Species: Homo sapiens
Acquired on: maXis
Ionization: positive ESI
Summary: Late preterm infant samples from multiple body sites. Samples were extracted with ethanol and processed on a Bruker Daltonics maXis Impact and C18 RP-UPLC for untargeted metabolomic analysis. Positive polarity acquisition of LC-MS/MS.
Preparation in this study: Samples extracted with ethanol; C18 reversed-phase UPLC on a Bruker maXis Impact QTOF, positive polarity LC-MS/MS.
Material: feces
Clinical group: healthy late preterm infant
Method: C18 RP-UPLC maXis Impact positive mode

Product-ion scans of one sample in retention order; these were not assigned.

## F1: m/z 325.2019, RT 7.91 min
184.207	14
186.223	100
187.227	16
325.203	48

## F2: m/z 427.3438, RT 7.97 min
107.089	3
109.103	2
123.119	2
145.103	4
147.119	3
157.104	4
159.118	3
161.136	3
173.134	2
180.991	3
183.118	2
185.134	2
225.169	2
243.175	2
253.198	2
273.221	5
311.299	8
381.320	17
382.324	5
393.356	5
411.366	3
427.342	100

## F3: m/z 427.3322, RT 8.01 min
95.087	6
107.087	8
109.103	7
145.102	6
149.134	6
151.075	6
157.102	8
180.990	5
185.131	5
187.151	5
215.144	5
243.178	5
273.223	14
274.225	5
311.300	17
340.276	11
353.287	8
363.320	5
381.319	100
382.322	27
383.323	8
411.371	10

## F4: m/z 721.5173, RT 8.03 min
89.061	1
133.086	3
134.091	1
177.112	1
184.075	15
185.077	1
289.254	1
307.267	2
308.269	1
333.283	1
337.111	1
365.141	1
411.362	1
417.299	1
718.505	1
718.571	1
719.442	1
719.486	3
721.517	100

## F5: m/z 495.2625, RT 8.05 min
101.061	3
133.090	3
251.034	3
383.136	8
439.199	32
440.199	8
493.334	64
495.262	100

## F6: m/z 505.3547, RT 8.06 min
101.061	1
111.040	1
186.086	1
337.169	1
377.206	1
501.391	1
502.385	14
503.386	5
505.355	100

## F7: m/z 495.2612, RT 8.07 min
89.061	2
101.060	2
184.075	2
251.033	4
363.175	2
383.133	8
384.144	2
439.198	35
440.200	8
441.212	6
492.338	2
493.333	43
495.261	100

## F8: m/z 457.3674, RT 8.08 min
135.117	5
173.135	4
175.150	5
215.143	5
403.338	4
421.350	49
422.353	17
437.345	15
438.350	4
439.362	15
440.365	5
455.355	100

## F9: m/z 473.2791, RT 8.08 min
113.025	34
139.001	5
147.118	4
157.015	6
159.032	6
166.999	6
169.086	5
185.010	15
194.993	5
203.023	10
251.049	56
252.050	5
261.113	5
307.112	77
308.116	10
363.175	71
364.180	9
411.332	7
419.237	7
471.336	100

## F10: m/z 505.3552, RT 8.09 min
101.061	3
502.385	67
503.386	21
505.355	100

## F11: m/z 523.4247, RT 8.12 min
85.103	34
89.060	100
133.087	37
134.090	20
184.076	35
227.178	21
341.309	25
520.267	21
521.347	66

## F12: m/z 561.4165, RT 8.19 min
59.051	6
87.046	36
89.060	5
99.082	19
101.099	6
108.088	23
115.076	17
117.092	37
118.094	6
137.105	10
157.124	32
175.136	20
215.130	9
261.112	11
307.261	6
325.199	27
326.213	5
367.271	6
437.324	9
558.350	9
559.367	100
559.423	84

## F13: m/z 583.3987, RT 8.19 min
117.090	2
175.135	2
180.991	1
235.005	1
262.997	1
281.008	1
295.079	1
313.203	2
323.081	2
331.215	1
389.255	2
447.294	2
483.374	1
505.338	1
563.388	2
564.384	1
580.388	3
580.890	3
581.305	1
581.381	1
581.414	1
583.399	100

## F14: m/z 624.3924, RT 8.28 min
180.991	7
262.997	18
540.010	10
622.034	100

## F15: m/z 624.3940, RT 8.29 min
180.991	4
262.997	13
540.010	10
622.034	100

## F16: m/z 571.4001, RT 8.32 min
81.033	9
97.065	7
115.077	100
116.080	10
117.091	11
129.019	30
173.119	8
175.025	15
185.081	8
231.088	14
233.091	10
261.109	16
309.061	14
311.187	10
329.198	10
337.104	20
365.198	22
383.205	53
387.241	19
445.280	11
519.233	13
569.408	97

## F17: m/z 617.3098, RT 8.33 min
179.071	5
259.036	6
269.139	15
275.029	4
315.098	14
331.095	4
351.140	4
389.169	6
431.112	6
475.998	4
477.992	7
487.175	6
540.009	17
543.237	5
558.019	8
561.250	11
562.253	4
613.434	4
613.924	6
614.435	11
615.442	10
617.311	100

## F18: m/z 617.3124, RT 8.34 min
167.069	4
179.070	9
259.036	11
269.138	22
275.031	6
315.099	27
316.102	3
331.095	8
333.111	5
389.173	7
455.991	3
477.991	5
487.174	5
515.244	5
540.009	12
543.236	6
558.020	3
561.247	12
613.924	4
614.434	6
615.449	4
617.312	100

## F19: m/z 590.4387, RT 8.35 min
87.045	10
99.008	13
104.110	10
117.092	32
143.034	46
171.030	24
175.134	16
180.990	42
189.041	26
227.094	25
233.091	22
245.105	20
295.155	24
323.150	37
379.212	78
380.217	13
397.224	100
398.226	20
477.195	10
533.252	47
534.260	10
587.416	19

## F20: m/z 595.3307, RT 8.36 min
89.024	7
99.009	26
152.996	14
155.071	19
162.980	15
173.083	7
180.991	100
181.995	7
196.987	4
199.001	19
237.054	10
253.053	5
262.996	8
278.992	6
297.004	5
353.067	8
409.129	9

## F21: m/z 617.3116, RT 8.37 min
167.069	4
177.031	4
179.069	11
259.035	10
269.138	23
275.030	6
315.100	24
316.104	3
331.095	7
333.110	5
389.173	12
477.992	4
487.174	5
515.243	4
540.010	8
543.239	6
561.247	11
562.252	3
613.923	3
614.429	4
615.441	3
617.312	100

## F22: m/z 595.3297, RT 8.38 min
89.025	9
99.008	24
104.107	4
117.019	5
117.092	5
145.087	5
152.995	14
155.072	13
162.981	13
173.082	8
180.991	100
181.994	7
196.985	4
199.002	22
237.054	10
262.998	4
278.990	8
297.005	6
311.126	4
353.066	10
409.129	12

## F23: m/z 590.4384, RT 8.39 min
87.045	11
99.009	5
99.081	8
108.088	6
115.077	5
117.092	17
143.034	6
152.995	6
157.124	6
171.028	5
175.133	12
180.991	17
199.001	5
209.059	13
233.176	5
245.106	5
265.120	7
379.212	14
397.222	15
533.252	9
587.417	100
588.423	45

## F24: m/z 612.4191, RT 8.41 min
99.009	7
155.070	5
162.978	4
179.069	6
180.991	21
199.003	5
259.037	8
269.137	16
275.030	5
283.265	5
315.099	21
331.092	4
333.108	5
353.064	4
389.174	11
409.125	5
561.249	7
609.334	8
609.401	7
609.908	4
610.341	5
612.420	100

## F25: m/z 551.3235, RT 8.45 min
89.062	1
133.088	1
157.013	1
393.185	1
421.185	2
449.253	9
450.257	2
451.271	6
452.274	1
477.249	10
478.253	2
493.241	1
495.262	5
496.261	1
549.307	5
549.375	1
551.323	100

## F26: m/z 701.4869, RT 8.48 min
184.074	3
309.281	2
310.285	2
311.287	1
365.138	1
699.472	1
701.487	100

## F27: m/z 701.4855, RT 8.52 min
184.075	18
185.079	1
264.268	1
291.047	1
309.281	2
310.285	2
311.288	1
337.056	1
349.054	1
365.069	1
365.135	3
367.070	1
423.131	1
597.371	1
625.365	1
649.323	1
698.490	1
698.915	1
699.470	3
701.487	100

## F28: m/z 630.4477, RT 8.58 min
99.082	15
115.075	14
117.092	100
157.104	16
157.123	15
175.134	69
176.135	11
233.177	35
291.219	12
313.203	24
325.201	27
331.211	15
371.243	18
389.254	47
447.293	28
448.302	11
505.337	22
563.381	21
621.433	14
627.434	39
628.447	15
630.453	18

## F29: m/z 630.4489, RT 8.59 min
99.081	21
115.076	21
117.092	100
157.107	18
175.134	64
186.125	21
233.175	34
255.159	14
313.200	30
325.202	16
331.210	34
371.241	20
389.255	51
447.296	54
487.330	13
505.338	39
506.342	17
545.365	13
563.379	37
621.419	35
627.440	31
628.453	15

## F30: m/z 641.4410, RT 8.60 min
117.092	2
175.135	2
186.126	1
233.176	1
297.283	2
305.159	1
313.203	1
325.202	10
326.203	1
331.207	1
337.105	6
338.112	1
389.255	3
447.293	3
505.337	1
563.385	2
621.425	2
638.437	1
638.928	1
639.333	1
639.442	1
641.440	100
